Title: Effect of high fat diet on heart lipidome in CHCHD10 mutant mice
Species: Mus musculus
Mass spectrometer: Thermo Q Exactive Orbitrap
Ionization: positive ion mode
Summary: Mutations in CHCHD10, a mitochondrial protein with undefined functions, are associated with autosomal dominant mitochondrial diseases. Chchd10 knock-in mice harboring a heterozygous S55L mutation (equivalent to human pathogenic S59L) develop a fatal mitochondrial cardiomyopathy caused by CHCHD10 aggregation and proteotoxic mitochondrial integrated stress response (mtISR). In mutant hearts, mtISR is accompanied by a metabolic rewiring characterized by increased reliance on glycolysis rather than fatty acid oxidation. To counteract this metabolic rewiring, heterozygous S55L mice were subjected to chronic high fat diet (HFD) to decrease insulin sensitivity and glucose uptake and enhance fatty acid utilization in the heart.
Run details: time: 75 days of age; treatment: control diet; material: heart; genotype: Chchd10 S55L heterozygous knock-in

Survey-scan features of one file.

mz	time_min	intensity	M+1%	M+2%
909.5446	15.55	2.3e6	46	17
741.5538	15.55	1.6e6	39	-
720.4957	15.55	1.6e6	54	-
1167.7019	15.55	7.7e5	79	42
931.5278	15.55	4.3e5	54	-
589.4607	15.55	4.0e5	31	-
468.5132	15.55	3.7e5	50	-
767.5548	15.55	2.8e5	-	-
627.5336	15.57	3.2e6	40	-
890.5729	15.57	2.8e6	52	15
771.5102	15.57	1.1e6	44	-
1197.7446	15.57	8.7e5	40	-
749.5276	15.57	8.0e5	42	-
618.5109	15.57	7.3e5	37	-
313.2729	15.57	7.3e5	25	-
1046.6582	15.57	5.2e5	77	-
742.4760	15.57	5.0e5	27	-
794.5331	15.57	4.2e5	-	-
585.3580	15.57	3.8e5	-	-
925.5169	15.57	3.4e5	56	-
776.5810	15.57	2.9e5	-	-
1024.6746	15.57	2.7e5	-	-
613.5182	15.58	2.4e6	41	10
553.3886	15.58	2.2e6	40	5
895.5293	15.58	1.5e6	53	18
873.5460	15.58	1.4e6	-	-
575.4440	15.58	5.6e5	37	-
750.5051	15.58	4.2e5	-	-
604.4969	15.58	3.4e5	34	-
917.5097	15.58	3.4e5	-	-
795.5695	15.60	2.5e6	29	6
795.5111	15.60	1.4e6	48	-
632.5274	15.60	1.2e6	-	-
569.3627	15.60	8.1e5	-	-
773.5320	15.60	7.5e5	-	-
569.3840	15.60	5.5e5	34	-
576.4658	15.60	3.1e5	54	-
389.3446	15.60	2.7e5	-	-
817.4942	15.60	2.2e5	-	-
790.5597	15.62	2.1e6	47	-
788.5570	15.62	1.9e6	51	-
728.6033	15.62	6.9e5	49	12
710.5921	15.62	4.4e5	-	-
890.6497	15.62	4.3e5	57	-
822.5965	15.62	3.7e5	60	-
392.2866	15.62	2.9e5	-	-
911.5002	15.62	2.6e5	-	-
590.4816	15.62	2.3e5	-	-
564.4283	15.64	1.5e6	37	-
1163.7393	15.64	4.3e5	90	-
836.5170	15.64	3.7e5	61	-
516.4252	15.64	2.5e5	-	-
794.5666	15.66	4.9e6	-	-
816.5873	15.66	4.4e6	53	15
814.5360	15.66	2.2e6	52	28
774.5349	15.66	3.2e5	-	-
758.4713	15.66	2.7e5	-	-
736.4870	15.68	1.6e6	48	-
548.5395	15.68	4.4e5	-	-
727.5747	15.68	2.5e5	-	-
393.2965	15.68	2.5e5	-	-
916.5885	15.68	2.3e5	63	-
751.5100	15.68	2.3e5	74	-
777.5342	15.70	4.7e6	-	-
786.4997	15.70	4.6e6	45	-
810.5289	15.70	1.7e6	52	-
808.4815	15.70	5.7e5	52	-
752.4612	15.70	3.8e5	55	-
573.4864	15.70	2.3e5	-	-
754.5494	15.72	1.6e6	-	-
802.4764	15.72	1.5e6	45	21
880.5802	15.72	1.1e6	64	-
793.5066	15.72	7.0e5	-	-
800.5195	15.72	4.1e5	16	-
740.5574	15.74	2.4e6	-	-
813.5005	15.74	2.0e6	45	19
623.5020	15.74	4.2e5	50	-
429.3717	15.74	4.1e5	41	-
428.3547	15.74	3.2e5	-	-
804.6099	15.74	2.4e5	-	-
831.4641	15.74	2.3e5	-	-
746.5108	15.76	1.6e6	-	-
794.5062	15.76	9.9e5	-	-
778.5358	15.78	5.0e6	45	-
759.5629	15.78	1.9e6	-	-
876.6672	15.78	5.0e5	52	-
820.5808	15.78	4.6e5	50	-
750.5622	15.78	3.3e5	-	-
714.5383	15.78	2.7e5	45	-
962.6288	15.78	2.2e5	-	-
819.5102	15.80	1.1e6	-	-
611.5389	15.80	2.6e5	-	-
802.5935	15.80	2.5e5	-	-
768.4926	15.82	2.5e5	-	-
776.5213	15.84	1.3e6	-	-
939.5418	15.84	6.0e5	50	-
734.5756	15.84	5.1e5	-	-
800.5798	15.84	3.6e5	-	-
790.5361	15.86	2.8e6	56	-
870.5374	15.86	2.4e6	41	-
766.5713	15.86	2.3e6	72	-
372.3183	15.86	1.1e6	-	-
760.4846	15.86	1.1e6	-	-
832.5009	15.86	9.8e5	-	-
745.5841	15.86	6.0e5	-	-
812.5143	15.86	4.2e5	-	-
838.5489	15.86	3.2e5	-	-
754.6153	15.86	3.2e5	-	-
706.5361	15.86	3.1e5	-	-
898.5484	15.86	2.6e5	-	-
913.5248	15.90	2.0e6	-	-
896.5319	15.90	1.3e6	-	-
812.5970	15.90	1.0e6	-	-
846.5328	15.91	3.0e6	39	-
445.1193	15.91	1.5e6	-	-
837.5446	15.91	9.9e5	-	-
829.0542	15.93	2.1e6	48	-
825.5384	15.93	1.5e6	-	-
462.1457	15.93	1.3e6	25	-
961.6747	15.93	9.1e5	-	-
806.6911	15.95	3.0e6	-	-
589.5189	15.97	1.1e6	-	-
817.5606	15.99	1.9e6	87	-
750.5585	15.99	9.5e5	-	-
446.1195	15.99	3.9e5	-	-
704.5779	16.01	2.0e6	-	-
826.0400	16.03	1.6e6	-	-
863.5557	16.03	1.3e6	-	-
422.7611	16.03	4.9e5	-	-
569.5405	16.05	2.4e6	-	-
814.5361	16.07	1.2e6	-	-
864.6189	16.09	1.1e6	-	-
340.3563	16.09	3.6e5	-	-
878.5737	16.11	4.2e6	56	23
790.5728	16.11	2.6e6	75	-
480.5490	16.13	1.3e6	-	-
775.5406	16.13	1.1e6	-	-
933.5435	16.15	3.6e6	49	26
861.5426	16.15	2.2e6	-	-
883.5320	16.15	1.3e6	-	-
850.6025	16.15	4.8e5	-	-
599.5020	16.16	9.3e5	-	-
816.5893	16.16	7.2e5	-	-
857.5748	16.16	7.0e5	-	-
908.6144	16.16	6.1e5	-	-
762.5020	16.18	4.6e6	56	-
831.5668	16.18	1.5e6	-	-
914.5320	16.18	7.5e5	-	-
784.4864	16.18	6.6e5	-	-
870.5359	16.20	3.3e6	59	-
776.5811	16.20	1.2e6	-	-
939.5405	16.20	7.9e5	-	-
873.5404	16.20	4.0e5	-	-
882.5944	16.20	3.9e5	-	-
662.9450	16.20	2.9e5	-	-
625.5158	16.20	2.8e5	-	-
627.5339	16.22	4.8e6	48	16
887.5614	16.22	2.9e6	55	24
810.4781	16.22	8.5e5	66	-
778.4779	16.22	8.4e5	-	-
841.5572	16.22	8.3e5	48	-
736.4863	16.22	6.4e5	-	-
696.4936	16.22	6.3e5	-	-
820.5223	16.22	5.8e5	-	-
955.5250	16.22	5.3e5	-	-
925.5177	16.22	3.6e5	80	-
794.5083	16.24	4.4e6	53	18
714.5057	16.24	4.1e6	42	10
778.5728	16.24	3.1e6	46	10
909.5454	16.24	2.3e6	52	-
913.5244	16.24	1.2e6	-	-
786.5006	16.24	6.8e5	-	-
778.5365	16.24	6.0e5	-	-
816.4868	16.24	5.1e5	-	-
747.5117	16.24	4.2e5	-	-
690.5039	16.24	2.7e5	-	-
803.6009	16.24	2.5e5	-	-
338.3408	16.26	3.5e5	-	-
746.5590	16.26	3.1e5	-	-
729.5911	16.26	3.0e5	-	-
940.5472	16.26	2.9e5	-	-
799.6014	16.26	2.2e5	-	-
884.6109	16.28	1.3e6	68	-
816.5484	16.28	3.9e5	-	-
792.5892	16.30	5.1e6	51	9
794.5661	16.30	3.7e6	50	-
744.4933	16.30	1.5e6	51	-
768.5492	16.30	3.3e5	-	-
810.5311	16.32	6.4e5	48	-
726.0574	16.32	6.0e5	-	-
481.4722	16.32	3.3e5	-	-
743.5314	16.34	1.6e6	-	-
862.6218	16.34	7.9e5	53	-
787.5263	16.34	6.6e5	-	-
802.4887	16.34	6.2e5	62	-
722.5468	16.34	5.0e5	-	-
731.5325	16.34	4.0e5	-	-
804.5884	16.36	8.8e5	45	-
753.5242	16.36	3.9e5	-	-
1151.8063	16.38	5.8e5	-	-
